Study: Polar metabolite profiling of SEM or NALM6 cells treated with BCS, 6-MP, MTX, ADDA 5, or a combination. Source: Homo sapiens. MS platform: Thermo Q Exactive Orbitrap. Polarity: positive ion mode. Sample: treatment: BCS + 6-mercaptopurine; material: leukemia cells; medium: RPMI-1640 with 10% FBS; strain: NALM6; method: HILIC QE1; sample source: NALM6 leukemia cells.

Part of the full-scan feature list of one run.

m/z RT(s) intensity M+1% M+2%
384.077 674 1.1e5 - -
112.087 674 1.1e5 - -
284.060 674 8.2e4 - -
97.028 674 7.6e4 - -
621.192 674 7.1e4 - -
362.071 674 6.7e4 - -
292.150 674 6.6e4 - -
439.224 674 4.7e4 - -
706.081 674 4.7e4 - -
354.956 674 4.0e4 - -
408.062 674 3.7e4 - -
454.118 674 3.3e4 - -
168.029 674 3.1e4 - -
280.066 674 2.7e4 - -
709.647 675 9.3e4 - -
213.015 675 4.2e4 - -
230.042 675 3.8e4 - -
343.147 675 3.1e4 - -
72.068 677 8.3e4 - -
451.119 677 4.0e4 - -
149.082 677 3.0e4 - -
710.506 679 9.3e4 - -
709.934 680 1.6e5 - -
579.921 680 5.8e4 - -
261.993 680 4.3e4 - -
502.002 682 7.2e5 11 -
307.077 682 3.2e5 - -
506.959 682 3.1e5 12 -
444.031 682 2.2e5 - -
320.061 682 2.0e5 - -
190.118 682 1.6e5 - -
206.083 682 1.4e5 - -
547.971 682 1.1e5 - -
528.940 682 8.5e4 - -
245.040 682 7.3e4 - -
330.336 682 3.9e4 - -
523.971 682 3.6e4 - -
466.013 682 3.4e4 - -
305.061 682 3.2e4 - -
348.055 682 2.8e4 - -
